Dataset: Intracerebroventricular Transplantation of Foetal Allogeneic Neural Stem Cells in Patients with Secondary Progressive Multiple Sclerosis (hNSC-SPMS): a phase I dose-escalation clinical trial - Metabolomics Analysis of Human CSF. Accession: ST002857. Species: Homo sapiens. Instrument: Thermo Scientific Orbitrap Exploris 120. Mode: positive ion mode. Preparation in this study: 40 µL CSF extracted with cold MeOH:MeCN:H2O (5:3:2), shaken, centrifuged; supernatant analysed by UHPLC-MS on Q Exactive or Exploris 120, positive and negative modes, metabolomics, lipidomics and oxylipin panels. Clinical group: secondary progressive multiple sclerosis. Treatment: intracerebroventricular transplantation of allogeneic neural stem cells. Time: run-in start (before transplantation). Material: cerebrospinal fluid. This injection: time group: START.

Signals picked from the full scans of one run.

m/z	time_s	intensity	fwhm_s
270.9778	144	2.5e5	1
741.1959	144	1.8e5	1
742.1966	144	1.8e5	1
634.8765	144	1.5e5	6
465.0134	144	1.5e5	2
547.0700	144	1.4e5	1
335.2194	144	9.8e4	3
80.9479	144	7.8e4	1
375.0950	144	7.6e4	1
357.0669	144	7.4e4	1
474.9402	144	6.6e4	4
600.9883	144	6.3e4	1
73.0465	144	5.5e4	1
406.9526	144	5.4e4	2
683.0442	144	5.2e4	1
169.0522	144	5.0e4	2
401.2869	144	4.7e4	1
701.1381	144	4.6e4	2
256.9621	144	4.6e4	1
120.9873	144	4.2e4	1
744.8523	144	4.2e4	4
136.0482	144	4.1e4	1
624.8478	144	3.9e4	5
167.0554	144	6.7e5	2
298.0820	144	5.2e5	2
406.1387	144	4.1e5	2
299.0793	144	3.7e5	2
190.0714	144	2.8e5	2
396.0701	144	1.2e5	1
356.0689	144	1.0e5	1
838.8387	144	9.5e4	5
313.2348	144	6.2e4	2
168.0550	144	6.0e4	2
393.1058	144	5.7e4	1
300.0784	144	5.0e4	2
150.0444	144	4.5e4	1
338.1091	144	4.3e4	3
150.1277	144	4.2e4	7
431.1335	144	4.1e4	1
463.2644	144	4.3e5	1
702.8640	144	1.6e5	6
209.1536	144	1.1e5	1
434.1698	144	8.8e4	1
322.2717	144	6.7e4	2
735.2145	144	6.5e4	1
69.0447	144	5.7e4	4
906.8266	144	3.9e4	4
373.2949	145	5.0e5	1
383.2042	145	4.8e5	1
407.1017	145	4.0e5	1
390.3216	145	3.9e5	1
221.0843	145	2.0e5	1
599.2395	145	1.3e5	1
361.2222	145	8.2e4	2
205.0171	145	6.4e4	2
242.5325	145	4.5e4	2
499.9049	145	4.1e4	6
555.0795	145	4.8e5	1
239.0950	145	3.3e5	1
628.1953	145	2.3e5	2
509.0742	145	1.7e5	1
367.2455	145	1.2e5	1
776.2324	145	9.4e4	2
790.2489	145	7.9e4	2
912.1977	145	7.0e4	2
240.0945	145	5.6e4	1
914.1968	145	4.5e4	2
795.2041	145	9.4e4	6
170.0964	145	7.6e4	2
593.1583	145	6.9e4	2
125.0711	145	5.9e4	2
621.4189	145	5.4e4	1
478.3219	146	6.8e5	5
124.0871	146	5.4e5	2
631.0776	146	3.2e5	1
83.0604	146	3.1e5	2
585.0722	146	2.9e5	1
567.0615	146	2.8e5	1
653.0596	146	1.9e5	1
547.0589	146	1.6e5	2
261.1309	146	6.1e4	13
507.0663	146	6.1e4	1
560.1314	146	2.4e5	1
632.1539	146	2.2e5	1
583.0928	146	2.0e5	2
577.3919	146	9.8e4	2
239.6645	146	2.8e5	3
584.1869	146	1.4e5	1
773.0739	146	7.0e4	1
105.9538	146	8.2e4	1
282.2792	146	7.0e4	3
279.1591	147	2.7e5	1
489.3403	147	1.8e5	1
844.1446	147	4.5e5	4
308.0257	147	2.9e5	4
298.0864	147	1.7e5	4
846.1432	147	1.4e5	4
599.2398	147	1.3e5	2
556.1556	147	4.4e5	2
726.1416	147	2.3e5	6
716.2288	147	2.1e5	1
770.8514	147	1.1e5	7
248.0589	147	6.0e5	4
687.1847	147	5.3e5	4
315.0930	147	5.2e5	3
401.2874	147	4.7e5	1
733.1478	147	3.1e5	2
739.1065	147	2.3e5	3
740.1066	147	2.2e5	3
465.1275	147	2.1e5	2
655.1418	147	2.0e5	2
779.1547	147	1.8e5	3
73.0466	147	8.2e4	3
430.0880	148	7.2e5	3
224.0633	148	6.5e5	3
357.2612	148	6.2e5	1
843.1440	148	5.3e5	4
299.0794	148	3.9e5	2
281.0514	148	2.2e5	3
677.1222	148	1.5e5	3
300.0611	148	1.4e5	4
313.2348	148	4.0e5	2
322.0777	148	2.9e5	4
299.0618	148	6.3e5	4
431.0854	148	4.7e5	3
725.1417	148	4.3e5	6
298.0818	148	3.9e5	2
359.0286	148	3.4e5	3
382.0444	148	3.1e5	4
249.0584	148	1.2e5	4
190.0713	148	8.0e4	3
724.1440	149	5.0e5	6
692.1456	149	4.0e5	3
691.1391	149	3.7e5	3
654.1435	149	3.4e5	2
326.3782	149	3.0e5	5
447.0997	149	2.8e5	2
845.1430	149	2.7e5	4
521.1363	149	2.5e5	3
373.0806	149	1.9e5	2
316.0924	149	1.4e5	4
341.0182	149	1.4e5	3
727.1398	149	1.4e5	4
264.0902	149	1.2e5	3
370.5569	149	1.2e5	4
79.0291	149	1.2e5	3
374.0978	149	1.0e5	4
767.1253	149	7.7e4	2
732.1487	149	4.6e5	4
911.1312	149	1.4e5	2
370.0567	149	1.4e5	4
109.0225	149	9.1e4	4
67.0416	149	7.6e4	3
82.0482	149	7.6e4	3
80.0370	149	2.2e5	5
158.0964	149	1.2e5	6
88.1122	149	8.2e4	5
226.1590	150	4.6e5	1
569.2514	150	3.3e5	1
391.1084	150	8.4e4	2
80.0495	150	5.0e5	3
845.1134	150	9.7e4	2
847.1121	150	6.9e4	2
790.2495	150	6.5e4	2
327.3814	150	4.8e4	2
283.2243	150	1.1e5	2
112.0181	150	1.1e5	3
145.9792	150	9.3e4	5
100.0759	150	6.6e4	4
87.0918	151	2.8e5	1
413.0905	151	2.5e5	5
101.0712	151	1.7e5	1
337.0750	151	7.2e4	5
474.9403	151	6.1e4	5
101.1075	151	6.1e4	2
88.0758	151	6.1e4	5
213.1418	151	5.2e4	5
767.1358	151	5.0e4	2
542.9278	151	4.3e4	4
406.9525	151	4.2e4	4
284.9101	151	4.0e4	4
248.1699	151	4.0e4	4
305.1570	151	3.9e4	1
372.8818	151	3.9e4	4
98.5122	151	3.8e5	7
711.1296	151	2.8e5	1
782.1888	151	1.8e5	4
105.9537	151	1.2e5	4
629.1957	151	1.0e5	4
69.0446	151	9.9e4	5
399.2719	151	8.9e4	1
554.1764	151	8.7e4	4
501.1078	151	7.5e4	1
912.1975	151	7.0e4	4
634.4527	151	6.0e4	1
229.1410	151	5.8e4	4
795.2043	151	5.5e4	3
706.1746	151	5.0e4	1
153.1387	151	4.5e4	3
490.8697	151	4.3e4	2
403.2327	151	5.6e5	5
174.1277	151	1.3e5	18
331.2844	151	1.1e5	5
110.5218	151	9.1e4	1
556.8601	151	8.5e4	4
170.0964	151	7.2e4	5
304.8944	151	6.9e4	4
130.5334	151	5.1e4	2
166.0974	151	4.6e4	4
82.0526	151	4.3e4	4
121.9663	152	4.9e5	5
449.0787	152	1.6e5	1
783.1869	152	1.5e5	5
471.0608	152	1.3e5	1
595.3822	152	1.1e5	1
510.3453	152	9.8e4	2
624.8475	152	6.7e4	4
590.4269	152	6.0e4	1
635.8803	152	5.9e4	3
147.9774	152	5.2e4	4
433.0646	152	5.2e4	3
929.2247	152	5.0e4	3
440.8696	152	4.2e4	2
508.3691	152	3.9e4	2
80.0495	152	4.9e5	4
103.9555	152	2.4e5	3
551.3558	152	1.2e5	2
634.1509	152	2.4e5	5
635.1481	152	1.7e5	4
593.1580	152	1.2e5	3
179.0927	152	7.1e4	3
546.4003	152	5.2e4	2
109.5218	152	4.2e4	4
621.0779	153	1.1e5	2
507.8675	153	7.6e4	2
591.4084	153	7.1e4	1
354.8947	153	3.9e4	4
561.1110	153	5.8e5	2
303.2530	153	3.5e5	1
857.1860	153	3.3e5	3
507.3294	153	2.3e5	2
628.1953	153	1.8e5	5
651.1250	153	1.3e5	1
860.1841	153	1.1e5	3
852.2306	153	1.0e5	3
329.1595	153	6.8e4	4
917.1528	153	5.3e4	4
556.1558	153	4.9e4	1
502.3739	153	4.8e4	2
926.2487	153	4.6e4	3
521.1184	153	4.6e4	3
623.0573	153	3.9e5	1
618.1017	153	3.5e5	1
463.3033	153	3.3e5	2
285.2424	153	3.3e5	1
691.0446	153	2.3e5	1
932.2046	153	1.7e5	2
547.3821	153	1.3e5	1
713.0267	153	1.1e5	1
645.0389	153	1.0e5	1
458.3477	153	5.9e4	1
542.4268	153	5.4e4	1
110.5219	153	5.4e4	2
918.1534	153	5.2e4	2
927.2496	153	4.9e4	2
414.3214	153	4.4e4	1
419.2769	153	4.3e5	2
395.2768	153	2.6e5	2
128.1184	153	1.6e5	2
101.0711	153	9.8e4	1
783.1668	153	9.4e4	2
110.0715	153	7.3e4	2
934.2035	153	6.3e4	4
399.2144	153	5.3e4	2
930.2259	153	3.8e4	4
375.2506	154	2.9e5	1
612.2001	154	2.4e5	2
431.0681	154	1.9e5	4
363.2506	154	1.6e5	1
617.1555	154	1.6e5	2
503.3558	154	1.5e5	1
493.0427	154	1.3e5	1
561.1285	154	1.1e5	5
776.2326	154	9.6e4	5
523.1828	154	7.1e4	1
373.2949	154	6.5e4	1
498.4004	154	5.8e4	1
438.1971	154	5.2e4	3
869.2225	154	4.2e4	2
113.0711	154	3.7e5	2
781.1882	154	2.6e5	8
83.0605	154	2.5e5	2
539.0481	154	2.0e5	1
637.1093	154	1.5e5	2
632.1538	154	8.7e4	1
688.1620	154	5.9e4	2
488.3321	154	5.6e4	1
124.0871	154	4.4e5	2
706.1732	154	5.3e4	2
711.1285	154	3.9e5	3
454.2779	154	1.6e5	1
443.2408	154	1.5e5	1
415.3033	155	5.0e5	1
645.0936	155	3.3e5	1
621.0888	155	2.0e5	2
356.0694	155	1.9e5	2
121.4030	155	1.8e5	1
385.2926	155	1.2e5	2
543.0722	155	5.5e5	1
150.0445	155	4.3e5	2
177.0397	155	3.6e5	1
714.1078	155	3.6e5	1
770.8515	155	3.0e5	8
270.9777	155	2.9e5	2
282.0508	155	2.8e5	2
300.0611	155	2.8e5	2
191.0709	155	2.4e5	2
838.8387	155	2.4e5	5
517.0502	155	2.3e5	1
469.0831	155	2.2e5	2
249.0585	155	2.0e5	2
264.0901	155	1.8e5	2
284.3312	155	1.7e5	8
147.0643	155	1.6e5	2
192.0506	155	1.2e5	2
383.2040	155	9.6e4	2
168.0550	155	6.1e5	2
713.1066	155	4.5e5	1
73.0465	155	3.2e5	2
207.0328	155	2.7e5	1
301.0587	155	2.7e5	2
404.2360	155	2.1e5	2
283.0482	155	2.0e5	2
382.0444	155	2.0e5	2
499.9043	155	2.0e5	2
242.0739	155	1.9e5	2
338.1093	155	1.8e5	2
357.0669	155	1.5e5	2
147.0663	155	1.4e5	1
422.8817	155	9.9e4	3
217.1046	155	8.9e4	11
105.0425	155	8.0e4	3
484.1508	156	4.5e5	2
375.0950	156	2.7e5	2
174.0400	156	2.4e5	2
225.0430	156	2.1e5	2
169.0346	156	2.1e5	2
488.8726	156	2.1e5	4
906.8262	156	1.5e5	2
437.1939	156	3.5e5	2
931.2049	156	3.5e5	2
632.1537	156	2.6e5	1
140.0683	156	2.5e5	2
685.4358	156	6.9e4	1
145.9855	156	4.8e5	1
703.2145	156	4.6e5	5
561.1109	156	4.4e5	3
303.2531	156	3.0e5	1
285.2424	156	3.0e5	1
705.2117	156	1.7e5	5
425.3239	156	1.4e5	1
67.0416	156	7.5e4	1
431.0679	156	6.5e4	1
852.2305	157	5.7e5	2
270.2792	157	5.3e5	1
87.0918	157	4.0e5	2
101.0711	157	1.5e5	2
283.2243	157	1.3e5	1
69.0446	157	1.3e5	10
556.1557	157	9.1e4	2
873.1602	157	8.2e4	2
171.1492	157	7.7e4	12
100.0759	157	6.7e4	12
88.0758	157	6.5e4	12
101.1075	157	5.7e4	7
881.1685	157	5.1e4	1
712.1653	157	5.0e4	5
127.0867	157	5.0e4	2
880.1692	157	4.4e4	2
121.9663	157	4.6e5	5
123.9645	157	3.1e5	5
777.2328	157	4.9e4	2
881.2631	157	4.8e4	1
694.4807	157	3.8e4	1
545.0797	157	4.7e5	1
103.9556	157	2.6e5	5
782.1887	157	1.2e5	5
540.1240	157	1.1e5	2
311.2194	157	8.8e4	1
523.0975	157	8.5e4	1
448.2907	157	3.8e4	3
679.4184	157	3.3e5	1
704.2115	157	3.1e5	5
170.0964	157	7.9e4	12
199.1692	157	7.4e4	1
723.1434	157	6.5e4	4
110.5217	157	4.2e4	1
711.1282	158	5.5e5	1
613.1479	158	4.3e5	1
605.4240	158	3.7e5	2
